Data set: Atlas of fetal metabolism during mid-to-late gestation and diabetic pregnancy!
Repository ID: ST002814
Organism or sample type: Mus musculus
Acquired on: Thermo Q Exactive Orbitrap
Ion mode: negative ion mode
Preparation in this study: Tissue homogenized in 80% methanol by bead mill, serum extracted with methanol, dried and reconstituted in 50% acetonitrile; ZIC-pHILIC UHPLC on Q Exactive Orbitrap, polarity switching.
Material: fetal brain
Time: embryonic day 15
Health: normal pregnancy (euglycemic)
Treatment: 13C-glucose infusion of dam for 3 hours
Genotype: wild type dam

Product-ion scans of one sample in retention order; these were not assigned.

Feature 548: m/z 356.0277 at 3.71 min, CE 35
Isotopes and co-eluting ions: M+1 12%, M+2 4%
mz,intensity
79.9556,4
166.0164,100

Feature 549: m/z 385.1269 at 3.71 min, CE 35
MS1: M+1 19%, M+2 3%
mz,intensity
79.9556,4
106.9792,2
166.0163,100

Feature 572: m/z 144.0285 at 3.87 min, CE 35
mz,intensity
59.0123,85
68.9942,29
85.0279,33
87.0071,100
102.0544,82

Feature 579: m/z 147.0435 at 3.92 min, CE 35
mz,intensity
59.0123,90
70.0283,48
85.0279,100
87.0071,68
87.0435,36
120.0646,64
129.0168,29
147.0445,60

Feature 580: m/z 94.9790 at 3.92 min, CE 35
mz,intensity
76.9684,100
94.9789,60

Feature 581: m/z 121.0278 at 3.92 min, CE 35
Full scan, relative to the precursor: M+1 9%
mz,intensity
50.0142,4
93.0330,18
115.8885,5
121.0278,100

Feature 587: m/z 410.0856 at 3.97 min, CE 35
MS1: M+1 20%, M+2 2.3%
mz,intensity
79.9555,4
166.0163,100

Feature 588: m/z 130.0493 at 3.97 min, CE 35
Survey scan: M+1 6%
mz,intensity
58.0283,15
87.0437,3
88.0185,2
88.0388,100
130.0492,12

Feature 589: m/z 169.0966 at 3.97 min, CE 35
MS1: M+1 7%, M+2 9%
mz,intensity
71.0125,8
81.9519,7
83.9120,3
109.9855,3
125.0959,6
169.0966,100

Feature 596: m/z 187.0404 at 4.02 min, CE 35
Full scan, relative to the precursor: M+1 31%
mz,intensity
71.0123,3
114.0229,2
115.0192,53
116.0224,3
187.0402,100

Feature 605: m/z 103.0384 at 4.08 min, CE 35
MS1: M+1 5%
mz,intensity
57.0331,6
59.0123,63
60.0075,4
73.0279,100
103.0384,31

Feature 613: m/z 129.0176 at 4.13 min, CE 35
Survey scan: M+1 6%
mz,intensity
57.0330,20
58.0282,13
58.9923,100
67.0173,45
68.9942,77
85.0280,19
88.0388,49
89.0229,6
110.0985,3
129.0175,5

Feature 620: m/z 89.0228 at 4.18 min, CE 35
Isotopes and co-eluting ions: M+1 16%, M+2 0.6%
mz,intensity
71.0124,2
75.8913,1
87.0072,2
89.0228,100

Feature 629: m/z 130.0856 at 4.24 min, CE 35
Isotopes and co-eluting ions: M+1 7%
mz,intensity
58.0284,2
87.0435,1
88.0388,8
130.0857,100

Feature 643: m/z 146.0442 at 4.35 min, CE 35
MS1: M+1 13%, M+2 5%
mz,intensity
58.0285,30
59.0123,17
74.0233,28
84.0441,9
85.0279,15
87.0073,33
102.0545,100
134.1108,12
146.0439,92

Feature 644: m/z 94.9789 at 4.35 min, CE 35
mz,intensity
76.9684,100
94.9790,58

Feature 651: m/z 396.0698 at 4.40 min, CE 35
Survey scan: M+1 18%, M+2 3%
mz,intensity
79.9557,4
106.9792,3
152.0007,100

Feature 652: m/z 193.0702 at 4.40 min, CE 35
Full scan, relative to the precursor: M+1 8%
mz,intensity
59.0124,41
71.0123,54
72.9916,11
73.0279,31
83.0122,26
85.0279,47
99.0070,11
101.0227,100
113.0228,21
118.0294,18

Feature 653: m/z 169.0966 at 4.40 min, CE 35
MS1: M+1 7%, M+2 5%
mz,intensity
65.9286,2
71.0123,4
79.9558,4
94.9791,12
110.1169,2
125.0954,6
130.0857,7
140.0698,3
169.0966,100

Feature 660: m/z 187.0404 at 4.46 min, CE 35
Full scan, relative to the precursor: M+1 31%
mz,intensity
71.0124,3
114.0226,2
115.0192,52
116.0225,2
127.0488,1
143.0695,2
187.0402,100

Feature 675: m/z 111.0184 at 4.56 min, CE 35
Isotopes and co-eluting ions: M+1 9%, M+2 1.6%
mz,intensity
83.0123,4
89.9770,1
111.0184,100

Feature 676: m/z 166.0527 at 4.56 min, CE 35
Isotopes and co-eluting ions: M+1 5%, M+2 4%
mz,intensity
68.9942,5
79.9557,37
80.9635,4
106.9789,1
166.0527,100

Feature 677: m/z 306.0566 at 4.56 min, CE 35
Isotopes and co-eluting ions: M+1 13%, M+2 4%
mz,intensity
61.9868,100

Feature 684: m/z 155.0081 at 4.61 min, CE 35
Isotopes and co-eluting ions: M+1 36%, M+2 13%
mz,intensity
111.0184,100
112.0217,18

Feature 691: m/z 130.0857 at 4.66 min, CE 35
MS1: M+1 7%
mz,intensity
84.0805,1
130.0857,100

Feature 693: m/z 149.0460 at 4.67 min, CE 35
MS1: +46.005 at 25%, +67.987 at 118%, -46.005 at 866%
mz,intensity
63.8831,15
75.0071,100
84.0827,15
127.0406,16
149.0445,69

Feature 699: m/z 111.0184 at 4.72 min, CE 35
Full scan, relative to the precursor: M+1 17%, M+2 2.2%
mz,intensity
55.2779,9
56.2563,8
63.9795,9
68.9942,100
70.7791,8

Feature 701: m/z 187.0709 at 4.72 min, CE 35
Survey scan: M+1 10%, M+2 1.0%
mz,intensity
58.0283,38
101.0706,11
115.0193,6
125.0704,100
127.0496,84
128.0334,15
143.0812,5
145.0603,83
169.0605,16
187.0708,29

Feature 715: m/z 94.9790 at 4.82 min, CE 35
mz,intensity
76.9684,100
94.9790,59

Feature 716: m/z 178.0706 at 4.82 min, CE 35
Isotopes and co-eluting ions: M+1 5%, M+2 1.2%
mz,intensity
60.9916,100
116.0701,6

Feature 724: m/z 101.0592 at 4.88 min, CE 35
mz,intensity
56.9943,100
60.9916,61
61.9869,3
73.0278,5
99.0409,4
101.0591,89

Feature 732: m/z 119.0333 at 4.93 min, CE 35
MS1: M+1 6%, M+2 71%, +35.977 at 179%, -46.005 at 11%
mz,intensity
71.0122,7
72.9915,20
73.0279,15
75.0071,8
101.0227,9
119.0334,100

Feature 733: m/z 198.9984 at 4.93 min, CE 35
mz,intensity
58.9923,8
62.9626,100
68.9942,12
80.9731,30
128.9952,41
146.9858,5

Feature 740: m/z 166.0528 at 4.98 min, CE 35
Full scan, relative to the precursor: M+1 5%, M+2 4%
mz,intensity
68.9942,5
79.9557,33
80.9636,3
166.0527,100

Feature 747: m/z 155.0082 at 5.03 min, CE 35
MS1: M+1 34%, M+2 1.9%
mz,intensity
93.0441,2
109.0391,9
111.0184,100
112.0218,16
137.0342,4

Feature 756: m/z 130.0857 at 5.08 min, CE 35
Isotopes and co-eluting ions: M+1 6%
mz,intensity
68.0205,1
86.0598,1
87.0432,1
130.0857,100

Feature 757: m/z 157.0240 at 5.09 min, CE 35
mz,intensity
59.0121,8
90.9696,14
95.0484,13
112.0218,68
113.0251,100
113.0335,21
113.0593,65
114.0284,17

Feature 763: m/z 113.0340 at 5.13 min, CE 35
mz,intensity
68.9942,100
69.9704,9
85.0277,13
100.8670,9
113.0339,19

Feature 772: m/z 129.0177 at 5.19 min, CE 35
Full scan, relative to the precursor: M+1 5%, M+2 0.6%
mz,intensity
55.0176,4
57.0331,49
58.9924,36
67.0174,100
68.0211,3
68.9942,33
71.0125,4
85.0277,17
129.0182,10

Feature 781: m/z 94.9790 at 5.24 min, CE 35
mz,intensity
76.9684,100
94.9790,50

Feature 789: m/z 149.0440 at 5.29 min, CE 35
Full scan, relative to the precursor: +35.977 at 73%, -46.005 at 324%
mz,intensity
68.0703,37
80.9413,35
90.0313,38
106.9788,55
108.0190,100
123.9930,35

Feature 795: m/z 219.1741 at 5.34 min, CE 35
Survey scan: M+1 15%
mz,intensity
84.0439,1
144.0438,1
219.1743,100

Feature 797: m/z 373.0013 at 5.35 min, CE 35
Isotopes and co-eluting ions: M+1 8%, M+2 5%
mz,intensity
62.9626,21
80.9730,5
85.0278,2
129.0176,10
198.9532,12
199.0362,100
216.9640,3

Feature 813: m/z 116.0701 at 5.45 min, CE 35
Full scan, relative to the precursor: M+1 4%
mz,intensity
59.0124,4
60.9915,2
64.9302,1
72.9681,1
72.9917,1
73.0279,1
74.0232,1
98.0232,1
116.0701,100

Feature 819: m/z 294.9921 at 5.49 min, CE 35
mz,intensity
83.0122,16
111.0072,100
120.9753,49
129.0176,24
138.9858,90
144.9947,13
155.0140,86
188.9846,34
189.0009,7
232.9921,47

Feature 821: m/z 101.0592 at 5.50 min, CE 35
mz,intensity
56.9943,100
60.9916,57
73.0278,5
99.0410,8
101.0592,90

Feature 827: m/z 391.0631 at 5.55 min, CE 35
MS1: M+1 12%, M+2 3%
mz,intensity
62.9626,16
80.9729,4
129.0177,6
199.0363,100

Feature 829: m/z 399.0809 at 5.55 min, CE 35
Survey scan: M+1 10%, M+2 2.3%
mz,intensity
62.9626,15
80.9730,4
89.0229,4
199.0362,100
225.0331,3

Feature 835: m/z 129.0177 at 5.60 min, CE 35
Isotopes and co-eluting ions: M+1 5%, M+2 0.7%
mz,intensity
55.0176,3
57.0331,42
58.9924,21
67.0174,100
68.9942,20
71.0124,3
83.0124,3
85.0280,15
129.0176,8

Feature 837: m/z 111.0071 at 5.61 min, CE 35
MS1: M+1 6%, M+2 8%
mz,intensity
64.4123,8
68.9942,100
69.0328,11
72.4407,8
74.6017,9
81.8056,10

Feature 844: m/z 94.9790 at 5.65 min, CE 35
mz,intensity
76.9684,100
94.9790,52

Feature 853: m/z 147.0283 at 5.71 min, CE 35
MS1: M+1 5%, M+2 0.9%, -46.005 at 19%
mz,intensity
59.0124,30
75.0072,5
85.0280,10
101.0231,8
107.0346,7
108.0190,5
126.0302,18
131.0332,29
133.0139,100

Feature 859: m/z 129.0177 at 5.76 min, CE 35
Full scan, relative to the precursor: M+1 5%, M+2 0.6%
mz,intensity
59.0124,2
70.0281,3
72.0075,2
87.0436,6
88.0388,100
89.0421,2
102.0180,5

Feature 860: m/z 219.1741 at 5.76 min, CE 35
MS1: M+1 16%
mz,intensity
114.0542,1
219.1743,100

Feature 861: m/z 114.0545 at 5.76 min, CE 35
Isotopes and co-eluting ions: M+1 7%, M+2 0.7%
mz,intensity
66.0334,2
71.0123,3
86.0232,1
112.0388,1
114.0545,100

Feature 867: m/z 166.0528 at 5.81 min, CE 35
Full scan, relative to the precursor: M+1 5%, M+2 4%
mz,intensity
68.9942,5
79.9557,37
80.9635,3
166.0527,100

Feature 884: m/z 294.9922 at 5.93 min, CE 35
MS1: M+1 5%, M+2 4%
mz,intensity
83.0123,18
111.0072,100
120.9754,55
129.0178,28
138.9860,85
144.9947,16
155.0142,95
177.0560,23
188.9850,39
232.9922,41

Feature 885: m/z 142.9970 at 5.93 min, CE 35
mz,intensity
56.9943,100
58.0283,15
71.0122,41
83.0487,14
88.0387,30
100.9840,26
101.0592,26
102.0543,15
103.0496,31
115.0023,15

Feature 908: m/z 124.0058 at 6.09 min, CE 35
mz,intensity
79.9559,39
124.0057,100

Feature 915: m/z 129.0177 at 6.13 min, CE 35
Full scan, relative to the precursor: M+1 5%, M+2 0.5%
mz,intensity
57.0331,42
58.9924,37
67.0174,100
68.0207,2
68.9942,36
71.0123,5
83.0120,7
85.0279,25
111.0073,4
129.0174,10

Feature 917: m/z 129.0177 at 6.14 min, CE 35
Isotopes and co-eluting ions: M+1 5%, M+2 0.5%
mz,intensity
59.0122,4
59.0237,3
70.0283,12
72.9915,11
85.0280,4
86.0233,5
87.0435,10
88.0388,100
114.0180,40

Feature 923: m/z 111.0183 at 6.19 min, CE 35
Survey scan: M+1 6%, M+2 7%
mz,intensity
52.9123,2
55.0174,5
63.0169,2
70.0187,3
71.0124,5
83.0122,90
111.0184,100

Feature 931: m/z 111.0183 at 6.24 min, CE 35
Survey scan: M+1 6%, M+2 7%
mz,intensity
66.0334,35
68.9943,100
71.0123,9
72.9916,12
85.0277,22
86.0232,18
96.0782,9
104.0657,9

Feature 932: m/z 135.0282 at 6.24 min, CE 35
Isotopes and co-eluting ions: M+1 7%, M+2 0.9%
mz,intensity
59.0123,6
71.0124,3
72.9916,16
75.0072,100
76.0106,2
89.0228,9
117.0178,6
135.0283,70

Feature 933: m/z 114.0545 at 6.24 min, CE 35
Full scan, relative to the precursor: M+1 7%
mz,intensity
66.0334,2
68.9942,1
71.0122,4
86.0233,1
114.0545,100

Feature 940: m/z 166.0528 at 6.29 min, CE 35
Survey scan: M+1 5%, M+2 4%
mz,intensity
68.9942,5
79.9557,33
80.9635,3
96.0186,2
124.0135,12
142.0238,1
166.0527,100

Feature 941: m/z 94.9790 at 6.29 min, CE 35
mz,intensity
76.9684,100
94.9790,53

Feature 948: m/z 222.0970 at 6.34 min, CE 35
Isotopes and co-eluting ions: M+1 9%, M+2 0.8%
mz,intensity
57.0331,9
59.0124,12
59.9838,11
60.9916,100
71.0123,13
73.0279,42
83.0123,4
87.0073,5
101.0228,32
130.0493,10

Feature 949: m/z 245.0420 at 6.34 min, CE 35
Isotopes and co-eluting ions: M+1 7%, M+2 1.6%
mz,intensity
78.9574,34
96.9680,2
152.9943,100
171.0048,49
245.0420,49

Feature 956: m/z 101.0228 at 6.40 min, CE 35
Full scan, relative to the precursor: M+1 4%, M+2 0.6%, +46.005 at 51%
mz,intensity
56.9943,100
57.0330,4
60.9916,56
71.0122,3
73.0278,4
83.0123,2
99.0412,5
101.0232,3

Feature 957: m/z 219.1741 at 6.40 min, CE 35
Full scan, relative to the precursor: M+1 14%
mz,intensity
60.9916,4
157.0107,1
219.1743,100

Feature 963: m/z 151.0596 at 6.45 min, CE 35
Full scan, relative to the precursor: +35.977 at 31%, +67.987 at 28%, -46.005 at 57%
mz,intensity
78.9575,100
91.9775,40
94.9236,45
122.8480,43

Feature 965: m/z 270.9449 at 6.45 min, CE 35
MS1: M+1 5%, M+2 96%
mz,intensity
78.9173,100
135.0282,9

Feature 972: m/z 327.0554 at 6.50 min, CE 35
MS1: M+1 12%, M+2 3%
mz,intensity
75.0072,14
89.0229,3
135.0282,100
166.0527,4
207.0434,5

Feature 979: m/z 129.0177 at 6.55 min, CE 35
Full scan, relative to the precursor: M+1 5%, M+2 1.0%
mz,intensity
57.0331,43
58.9924,53
67.0174,100
68.9942,46
71.0124,5
74.0233,3
83.0121,8
85.0278,56
111.0073,4
129.0172,14

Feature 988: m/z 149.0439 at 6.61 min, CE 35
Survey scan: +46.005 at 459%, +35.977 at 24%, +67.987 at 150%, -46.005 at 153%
mz,intensity
58.0890,17
59.0123,100
101.0229,43
117.9581,22
149.0447,45

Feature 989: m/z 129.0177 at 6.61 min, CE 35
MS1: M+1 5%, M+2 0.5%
mz,intensity
52.0637,20
74.0231,100
87.0436,95
87.0548,83
112.0390,25

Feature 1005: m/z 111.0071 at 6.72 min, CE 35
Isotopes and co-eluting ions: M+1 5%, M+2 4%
mz,intensity
60.0866,7
68.9942,100
70.2973,6
71.7462,6
72.9912,9
77.7438,7

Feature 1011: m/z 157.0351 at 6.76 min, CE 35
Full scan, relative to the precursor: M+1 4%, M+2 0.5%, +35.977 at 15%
mz,intensity
71.0235,11
72.0073,3
97.0027,100
98.0059,3
112.0364,5
113.0593,6
114.0293,85
118.0495,6
140.0083,5
157.0353,7

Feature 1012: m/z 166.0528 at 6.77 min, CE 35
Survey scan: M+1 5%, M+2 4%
mz,intensity
68.9942,8
75.0071,1
79.9557,35
80.9636,3
124.0135,2
166.0527,100

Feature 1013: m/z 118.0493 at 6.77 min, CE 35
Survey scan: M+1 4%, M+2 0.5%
mz,intensity
72.0075,98
74.0232,100
118.0494,41

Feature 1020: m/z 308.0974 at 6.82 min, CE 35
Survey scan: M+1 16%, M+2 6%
mz,intensity
87.0071,100
98.0595,18
118.0493,5
170.0441,12
189.0556,3
207.0667,4

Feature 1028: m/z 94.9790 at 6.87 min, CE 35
mz,intensity
76.9684,100
94.9790,55

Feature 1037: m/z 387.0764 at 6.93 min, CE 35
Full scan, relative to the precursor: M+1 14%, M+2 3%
mz,intensity
75.0072,16
87.0073,3
89.0228,3
129.0177,7
177.0389,15
195.0496,100

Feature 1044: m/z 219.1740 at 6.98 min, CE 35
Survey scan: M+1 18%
mz,intensity
219.0908,1
219.1308,1
219.1743,100
219.2696,1

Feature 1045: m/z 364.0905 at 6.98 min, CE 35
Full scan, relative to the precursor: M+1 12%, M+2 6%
mz,intensity
79.9557,4
124.0057,100

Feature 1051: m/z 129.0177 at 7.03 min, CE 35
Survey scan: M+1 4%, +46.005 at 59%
mz,intensity
57.0331,47
58.9924,62
67.0174,100
68.9942,56
71.0124,12
83.0122,10
84.0439,11
85.0280,25
88.0388,95
129.0176,12

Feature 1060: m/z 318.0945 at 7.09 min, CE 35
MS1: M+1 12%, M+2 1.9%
mz,intensity
60.9916,22
78.9574,50
96.9679,9
124.9992,35
152.9943,26
171.0048,100
181.0255,6
182.0572,13
197.0206,24
226.0475,10

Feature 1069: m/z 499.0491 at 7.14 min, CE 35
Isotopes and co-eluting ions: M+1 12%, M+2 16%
mz,intensity
124.0057,100

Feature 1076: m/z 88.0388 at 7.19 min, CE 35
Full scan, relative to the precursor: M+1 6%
mz,intensity
88.0144,1
88.0388,100
88.0605,2

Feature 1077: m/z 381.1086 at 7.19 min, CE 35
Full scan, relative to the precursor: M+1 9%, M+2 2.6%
mz,intensity
79.9557,4
124.0057,100

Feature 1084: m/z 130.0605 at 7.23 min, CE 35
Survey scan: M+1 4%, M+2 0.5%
mz,intensity
88.0388,100
128.0336,3

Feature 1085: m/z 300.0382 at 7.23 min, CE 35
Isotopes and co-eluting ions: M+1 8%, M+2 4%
mz,intensity
71.0123,4
79.9557,4
87.0072,3
115.0021,17
124.0057,100
175.0232,24

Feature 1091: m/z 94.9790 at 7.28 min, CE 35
mz,intensity
76.9685,100
94.9790,56

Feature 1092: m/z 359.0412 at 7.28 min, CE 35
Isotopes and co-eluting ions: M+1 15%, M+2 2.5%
mz,intensity
83.0123,13
95.0122,21
111.0073,6
113.0229,6
115.0021,7
139.0021,24
139.0183,6
157.0128,6
175.0232,15
201.0197,100

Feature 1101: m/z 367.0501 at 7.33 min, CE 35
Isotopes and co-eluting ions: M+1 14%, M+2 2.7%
mz,intensity
57.0331,5
59.0123,5
71.0123,20
85.0279,5
87.0072,41
101.0228,10
111.0072,4
115.0021,69
129.0177,12
175.0233,100

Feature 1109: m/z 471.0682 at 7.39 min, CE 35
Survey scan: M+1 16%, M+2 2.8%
mz,intensity
78.9575,100
96.9680,35
124.0058,11
134.0455,8
150.9786,6
192.9891,3
211.0001,7
346.0545,41

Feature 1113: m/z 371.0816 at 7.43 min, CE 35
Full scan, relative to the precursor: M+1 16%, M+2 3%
mz,intensity
71.0123,9
75.0072,17
87.0072,8
99.0071,6
115.0021,27
129.0176,18
159.0284,13
175.0232,44
177.0388,4
195.0495,100

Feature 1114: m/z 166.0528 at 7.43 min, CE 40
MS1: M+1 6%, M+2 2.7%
mz,intensity
68.9942,19
79.9557,67
80.9636,6
122.0313,3
166.0528,100

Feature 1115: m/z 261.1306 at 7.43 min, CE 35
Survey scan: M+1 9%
mz,intensity
88.0388,100
130.0605,16
